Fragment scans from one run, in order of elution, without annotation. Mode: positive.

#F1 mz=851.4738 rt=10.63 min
strong (>30%): 578.520 577.517 552.505 551.502
weak (<5%): 580.532 550.490 549.487

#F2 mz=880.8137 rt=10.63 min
strong (>30%): 880.810 580.527 579.524
medium (5-30%): 607.547 606.543 605.539 604.536 581.530 578.521
weak (<5%): 863.788 577.517

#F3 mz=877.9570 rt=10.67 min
strong (>30%): 604.533 603.530 578.517 577.514
medium (5-30%): 874.987 860.774 606.548 605.552 580.530 580.095 579.530 576.504 575.501 265.253
weak (<5%): 266.256

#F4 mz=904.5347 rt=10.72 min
strong (>30%): 605.540 604.536 603.533
medium (5-30%): 887.798 607.557 606.555 602.523
weak (<5%): 601.520 265.254

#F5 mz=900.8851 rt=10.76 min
strong (>30%): 603.533 601.518
medium (5-30%): 883.773
weak (<5%): 184.074

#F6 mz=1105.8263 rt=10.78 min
strong (>30%): 1105.830 195.036
medium (5-30%): 911.801
weak (<5%): 116.968

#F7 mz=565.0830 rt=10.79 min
strong (>30%): 371.055
medium (5-30%): 565.084 329.008 195.036
weak (<5%): 353.046 310.998 268.950 116.969

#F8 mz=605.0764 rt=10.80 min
strong (>30%): 411.047 217.018
medium (5-30%): 605.073

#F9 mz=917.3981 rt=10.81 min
strong (>30%): 618.552 617.548 604.537 603.534
medium (5-30%): 900.804 620.566 619.565 602.521 601.517
weak (<5%): 899.807 615.538 612.883

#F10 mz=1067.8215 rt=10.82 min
strong (>30%): 909.783 873.709 195.036
medium (5-30%): 872.710 872.681 184.074 116.967
weak (<5%): 1050.794 1050.007 1049.918 657.551

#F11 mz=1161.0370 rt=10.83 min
strong (>30%): 1161.031 1143.021
medium (5-30%): 630.615
weak (<5%): 648.631 612.605 513.413 264.268

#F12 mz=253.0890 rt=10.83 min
strong (>30%): 195.037 116.968 59.063
medium (5-30%): 253.090 134.979
weak (<5%): 88.938

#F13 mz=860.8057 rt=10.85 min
strong (>30%): 860.801 589.554 563.538 561.521
medium (5-30%): 843.779 675.627 601.522 587.537 575.501
weak (<5%): 603.539 573.489

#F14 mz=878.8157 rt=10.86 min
strong (>30%): 878.810 605.546 579.530 577.515
medium (5-30%): 875.997 861.791 607.559 551.502
weak (<5%): 578.526 549.486 265.253 239.237

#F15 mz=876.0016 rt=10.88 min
strong (>30%): 690.647 604.536 602.520 578.522 576.506 575.501
medium (5-30%): 858.765 603.530 601.518 579.531 577.519
weak (<5%): 689.656

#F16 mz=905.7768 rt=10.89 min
strong (>30%): 632.569 606.551 605.547 604.536 603.533 578.523
medium (5-30%): 902.935 888.810 631.566 608.565 577.519 576.507 265.254
weak (<5%): 634.587 607.574 575.503

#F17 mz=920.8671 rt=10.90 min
strong (>30%): 621.572 620.569 605.541 604.534 603.533 59.063
medium (5-30%): 633.574 632.567 631.564 619.562 606.548 593.539 592.540 578.516 577.512
weak (<5%): 903.809 591.533 265.256

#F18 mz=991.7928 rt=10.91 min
strong (>30%): 991.788 909.782

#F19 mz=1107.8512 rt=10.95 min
strong (>30%): 1107.846 871.771 195.036
medium (5-30%): 259.065
weak (<5%): 867.811 116.968

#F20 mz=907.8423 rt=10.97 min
strong (>30%): 907.837
medium (5-30%): 608.561 607.557 606.549 605.542 59.063
weak (<5%): 904.927 890.815 634.580 633.574 604.536 603.533 579.523 578.520

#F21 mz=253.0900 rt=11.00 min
strong (>30%): 195.037 116.968 59.063
medium (5-30%): 253.091 134.979

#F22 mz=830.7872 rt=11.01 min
strong (>30%): 830.795 559.542 533.526
medium (5-30%): 813.768 812.692 689.642 668.659 650.645 535.543 184.072
weak (<5%): 812.714 715.661 632.615 561.567 557.525 531.515 442.989

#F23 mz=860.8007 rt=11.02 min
strong (>30%): 860.799 675.627 603.532
medium (5-30%): 577.519 575.502 563.503 561.481
weak (<5%): 589.532 589.510

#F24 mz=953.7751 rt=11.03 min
strong (>30%): 953.779 871.771
medium (5-30%): 619.565
weak (<5%): 603.528 601.515

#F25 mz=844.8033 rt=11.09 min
strong (>30%): 844.805 573.558 573.487 547.544 184.073
medium (5-30%): 827.788 659.596 549.562 547.470 545.528
weak (<5%): 827.722 827.690 599.502 575.504 571.552 549.491 545.448

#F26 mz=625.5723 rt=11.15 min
strong (>30%): 607.566 237.082
medium (5-30%): 625.564 431.117 371.053 341.307 195.035
weak (<5%): 238.087 116.964

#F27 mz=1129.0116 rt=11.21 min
strong (>30%): 1129.008
medium (5-30%): 857.757 855.744 829.726 603.534 601.517 577.519 575.502 573.486
weak (<5%): 1111.979 837.719 831.745 599.505 549.486 547.471

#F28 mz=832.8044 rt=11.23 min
strong (>30%): 832.810 561.560 535.544 533.527
medium (5-30%): 559.545
weak (<5%): 815.782 717.675 647.601

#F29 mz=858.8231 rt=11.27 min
strong (>30%): 858.825 561.560
medium (5-30%): 559.542 184.073
weak (<5%): 841.804 798.596 738.575 673.616 587.574 585.561 370.354 369.355

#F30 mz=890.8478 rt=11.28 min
strong (>30%): 890.841 619.600 591.570
medium (5-30%): 873.828 617.584 603.532 593.583 575.500
weak (<5%): 645.617 589.553 563.542

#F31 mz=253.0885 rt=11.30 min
strong (>30%): 195.037 116.969 59.063
medium (5-30%): 253.090 134.979
weak (<5%): 152.989

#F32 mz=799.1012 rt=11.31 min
strong (>30%): 605.074 411.047 217.018
medium (5-30%): 799.103
weak (<5%): 587.060 393.040

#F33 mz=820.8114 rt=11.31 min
strong (>30%): 575.503 549.562 549.488 547.543 547.471 195.036
medium (5-30%): 803.789 803.711 762.592 635.590 577.516 575.578 535.540 523.465 521.531 521.457 196.039
weak (<5%): 760.512

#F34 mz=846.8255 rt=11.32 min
strong (>30%): 661.612 575.574 575.503 549.560 547.546 547.470
medium (5-30%): 829.717 788.618 601.524 573.559 573.487 549.485 184.074
weak (<5%): 811.684

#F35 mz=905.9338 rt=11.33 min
strong (>30%): 606.553 605.544 604.535
medium (5-30%): 888.802 632.572 631.565 623.505 603.534 578.527
weak (<5%): 902.937 847.713 625.520 620.619 607.566 601.544

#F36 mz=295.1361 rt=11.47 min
strong (>30%): 237.084 195.036 116.968
medium (5-30%): 196.040 134.979
weak (<5%): 295.137

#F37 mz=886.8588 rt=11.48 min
strong (>30%): 886.853 589.588 587.574
medium (5-30%): 869.843
weak (<5%): 615.613 589.510 561.564 559.544 184.072

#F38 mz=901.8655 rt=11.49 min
strong (>30%): 604.539 602.522 601.520
medium (5-30%): 884.780 603.535
weak (<5%): 716.660 184.073 59.063

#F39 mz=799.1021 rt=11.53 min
strong (>30%): 605.075 411.048 217.019
medium (5-30%): 799.104
weak (<5%): 587.062 393.035

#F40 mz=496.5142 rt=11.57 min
strong (>30%): 496.521 408.421
medium (5-30%): 479.489
weak (<5%): 425.477 425.446 260.068 259.063 89.059

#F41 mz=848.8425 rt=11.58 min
strong (>30%): 577.516 575.576 575.503 549.560 549.486
medium (5-30%): 831.739 663.621 603.532 577.590 576.506 551.502
weak (<5%): 533.527

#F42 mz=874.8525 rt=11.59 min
strong (>30%): 689.644 575.503
medium (5-30%): 603.534 601.519 577.517 575.575
weak (<5%): 857.760 603.606

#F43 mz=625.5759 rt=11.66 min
strong (>30%): 607.566 237.084
medium (5-30%): 431.109 371.059 341.306 195.035
weak (<5%): 432.105

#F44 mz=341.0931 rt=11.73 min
strong (>30%): 259.065
medium (5-30%): 229.043 217.021 171.054 165.070 152.062 59.062
weak (<5%): 314.108 228.098 195.042

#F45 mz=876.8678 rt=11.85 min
strong (>30%): 603.534 577.518
medium (5-30%): 691.650 605.621 577.586 576.506 575.503
weak (<5%): 859.771 690.645 605.545 603.602 579.527

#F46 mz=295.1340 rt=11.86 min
strong (>30%): 237.083 195.036 116.968
medium (5-30%): 196.039 134.979

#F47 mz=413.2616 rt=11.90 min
strong (>30%): 413.267 293.004 232.984
medium (5-30%): 325.328 311.014
weak (<5%): 396.404 353.047 353.023 324.327 301.140 250.992 219.022 218.021 217.015 195.033 148.890 146.872 100.114

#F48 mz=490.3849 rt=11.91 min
strong (>30%): 490.389 238.085 237.084 195.033 100.112
medium (5-30%): 473.286 473.239 432.113 391.286 296.149 295.135 196.039 116.968
weak (<5%): 432.128 415.248 296.205 254.103 83.088

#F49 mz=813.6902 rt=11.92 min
strong (>30%): 813.684
medium (5-30%): 795.688 184.073
weak (<5%): 651.659 633.638 628.530 619.529 615.626 606.556 265.275 264.271 217.017 208.000

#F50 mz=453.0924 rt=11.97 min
strong (>30%): 259.065 217.018
medium (5-30%): 453.094

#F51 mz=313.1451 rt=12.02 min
strong (>30%): 313.142 149.023 91.055
medium (5-30%): 296.193 295.089 284.097 269.035 267.091 226.988 205.087 187.031 105.029 59.063
weak (<5%): 285.104 278.227 256.098 217.016 193.003

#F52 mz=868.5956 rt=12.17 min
strong (>30%): 868.599
medium (5-30%): 581.540 580.538 579.534 207.998
weak (<5%): 810.586 809.586 783.581 781.582 781.558 683.600 661.612

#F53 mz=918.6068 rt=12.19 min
strong (>30%): 918.610 613.892
medium (5-30%): 831.587
weak (<5%): 614.892 612.881 59.063

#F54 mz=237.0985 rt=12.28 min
strong (>30%): 195.037 116.969
medium (5-30%): 134.979 114.953 88.938

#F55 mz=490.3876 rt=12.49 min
strong (>30%): 490.389 238.087 237.083 195.036 100.113
medium (5-30%): 432.113 296.139 196.040 116.968 83.087
weak (<5%): 473.305 455.334 296.185 295.140 254.090 149.024

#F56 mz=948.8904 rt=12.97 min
strong (>30%): 948.892
medium (5-30%): 912.569 100.113
weak (<5%): 931.945 931.691 888.615 866.661 844.651 844.624 807.573 754.560 675.706 675.687 649.636 603.530 591.601 577.579

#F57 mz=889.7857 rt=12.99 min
strong (>30%): 889.797
medium (5-30%): 704.658 59.063
weak (<5%): 853.561 829.515 829.442 802.547 782.577 742.473 703.658 690.649 647.556 605.547 604.531 603.543 602.514 590.524 589.518

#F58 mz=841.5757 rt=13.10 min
strong (>30%): 841.587 647.557 217.018
weak (<5%): 453.093

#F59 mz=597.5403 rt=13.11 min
strong (>30%): 579.536
medium (5-30%): 597.543 403.206 313.276 237.084 195.032
weak (<5%): 592.502 477.216 217.021

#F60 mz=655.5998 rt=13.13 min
strong (>30%): 59.063
medium (5-30%): 638.325 461.362 461.346 382.348 339.275 237.086 195.032

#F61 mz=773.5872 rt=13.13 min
strong (>30%): 773.587 669.539
medium (5-30%): 403.280 329.241

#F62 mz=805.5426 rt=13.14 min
strong (>30%): 805.548 745.524 690.648
medium (5-30%): 647.558 405.229

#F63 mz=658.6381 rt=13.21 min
strong (>30%): 640.622
medium (5-30%): 641.481 623.581 623.507 623.438 623.410 593.369 581.357 551.280 495.453 459.282 441.401 360.353 339.079 311.043 310.040 259.070
weak (<5%): 554.968

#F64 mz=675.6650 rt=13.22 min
strong (>30%): 640.627
medium (5-30%): 675.663 360.352

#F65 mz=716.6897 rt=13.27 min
strong (>30%): 716.695 699.499 609.264 601.516 522.535 356.969
medium (5-30%): 699.561 699.405 698.587 681.507 627.265 612.929 575.516 378.274 339.288 264.265 195.035 59.062

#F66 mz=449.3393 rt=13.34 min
strong (>30%): 449.339 59.063
medium (5-30%): 388.999 361.036 255.096 239.000 197.042 196.040 195.036 116.967
weak (<5%): 386.343 368.338 284.971 272.974 255.194 255.119 254.975 254.091

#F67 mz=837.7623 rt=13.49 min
strong (>30%): 837.764
medium (5-30%): 778.608 654.613 59.063
weak (<5%): 774.535 739.659 652.538 564.507

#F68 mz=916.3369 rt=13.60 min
strong (>30%): 916.337 612.884 611.879
medium (5-30%): 613.892
weak (<5%): 830.719 614.894 610.873

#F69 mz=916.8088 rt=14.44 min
strong (>30%): 916.816
medium (5-30%): 829.566 59.062
weak (<5%): 899.537 881.573 858.691 856.536 856.496 853.565 839.484 831.578 821.474 769.494 722.500 722.471 617.556 603.531 463.219

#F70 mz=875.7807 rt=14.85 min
strong (>30%): 690.646
medium (5-30%): 875.787 689.643
weak (<5%): 576.507

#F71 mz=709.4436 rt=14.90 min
strong (>30%): 709.445
medium (5-30%): 700.931 411.044 133.085
weak (<5%): 649.126 649.027 611.487 605.057 594.538 594.520 587.049 455.024 455.008 221.140 217.017 195.035 177.114 89.060

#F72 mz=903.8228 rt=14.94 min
strong (>30%): 903.818 604.536
medium (5-30%): 718.675 603.534
weak (<5%): 886.784 845.684 606.546 602.523

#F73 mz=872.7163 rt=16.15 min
strong (>30%): 872.709
medium (5-30%): 687.628 184.073
weak (<5%): 601.520 575.502 573.484

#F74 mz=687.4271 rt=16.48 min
strong (>30%): 687.431
medium (5-30%): 678.914 627.048 433.030 239.000 133.085
weak (<5%): 627.090 609.045 419.255 393.030 356.073 355.067 342.031 221.139 217.017 177.111 89.062 59.063

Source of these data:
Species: Mus musculus
Sample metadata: strain: BTBR; time: 36 weeks of age; method: QTOF positive mode; material: sciatic nerve; treatment: control diet; genotype: ob/+ heterozygote
Project: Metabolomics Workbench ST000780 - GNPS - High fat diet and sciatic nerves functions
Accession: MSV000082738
